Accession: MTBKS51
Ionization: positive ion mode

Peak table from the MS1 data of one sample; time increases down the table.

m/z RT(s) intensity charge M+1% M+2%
429.322 995 5.9e1 - - -
385.302 995 3.9e1 - - -
416.311 995 3.3e1 - - -
558.485 996 1.0e2 - - -
703.560 996 9.0e1 - - -
627.532 996 8.3e1 - - -
648.624 996 7.9e1 - - -
622.631 996 7.8e1 - - -
490.425 996 7.1e1 - - -
676.659 996 7.1e1 - - -
726.632 996 5.7e1 - - -
402.299 996 5.0e1 - - -
500.401 996 4.3e1 - - -
352.305 996 4.1e1 - - -
551.526 996 1.0e2 - - -
603.533 996 9.5e1 - - -
554.560 996 9.4e1 - - -
543.436 996 9.0e1 - - -
446.339 996 6.9e1 - - -
607.595 996 6.5e1 - - -
526.537 996 5.8e1 - - -
747.558 996 5.3e1 - - -
758.606 996 4.6e1 - - -
711.606 996 4.4e1 - - -
322.295 996 3.6e1 - - -
542.567 996 3.4e1 - - -
839.622 996 2.9e1 - - -
591.548 997 1.1e2 - - -
523.489 997 1.1e2 - - -
487.386 997 9.1e1 - - -
593.582 997 8.5e1 - - -
518.466 997 8.3e1 - - -
549.513 997 7.8e1 - - -
393.317 997 6.4e1 - - -
631.597 997 5.3e1 - - -
215.126 997 4.1e1 - - -
718.545 997 3.8e1 - - -
470.468 997 3.5e1 - - -
490.343 997 3.2e1 - - -
684.211 997 3.2e1 - - -
620.597 997 1.2e2 - - -
596.612 997 8.6e1 - - -
425.370 997 8.0e1 - - -
377.303 997 6.0e1 - - -
103.956 997 3.5e1 - - -
669.202 997 3.5e1 - - -
517.436 998 9.7e1 - - -
493.442 998 8.8e1 - - -
690.663 998 6.9e1 - - -
381.322 998 6.4e1 - - -
654.567 998 6.0e1 - - -
583.602 998 4.9e1 - - -
751.535 998 4.7e1 - - -
802.628 998 3.5e1 - - -
582.492 998 1.1e2 - - -
540.442 998 8.2e1 - - -
513.418 998 8.0e1 - - -
660.631 998 6.5e1 - - -
421.354 998 6.1e1 - - -
368.312 998 5.7e1 - - -
618.469 998 4.8e1 - - -
711.599 998 4.4e1 - - -
560.503 999 1.1e2 - - -
542.429 999 1.1e2 - - -
481.431 999 9.8e1 - - -
659.525 999 9.0e1 - - -
453.409 999 7.7e1 - - -
443.335 999 7.3e1 - - -
457.361 999 5.8e1 - - -
652.677 999 5.1e1 - - -
712.634 999 4.8e1 - - -
658.628 999 4.4e1 - - -
507.451 1000 1.1e2 - - -
601.510 1000 1.1e2 - - -
495.460 1000 8.8e1 - - -
629.525 1000 8.6e1 - - -
630.589 1000 8.5e1 - - -
643.538 1000 7.9e1 - - -
587.498 1000 1.0e2 - - -
527.437 1000 1.0e2 - - -
463.402 1000 1.0e2 - - -
618.596 1000 1.0e2 - - -
584.491 1000 9.7e1 - - -
602.566 1000 9.5e1 - - -
541.442 1000 7.4e1 - - -
655.556 1000 7.1e1 - - -
728.597 1000 6.2e1 - - -
621.616 1000 5.9e1 - - -
644.498 1000 5.8e1 - - -
754.657 1000 3.8e1 - - -
427.388 1000 3.8e1 - - -
679.438 1000 3.5e1 - - -
449.386 1001 9.6e1 - - -
581.575 1001 9.1e1 - - -
543.445 1001 9.1e1 - - -
546.499 1001 8.9e1 - - -
408.365 1001 7.6e1 - - -
599.519 1001 7.5e1 - - -
716.571 1001 5.0e1 - - -
885.572 1001 4.9e1 - - -
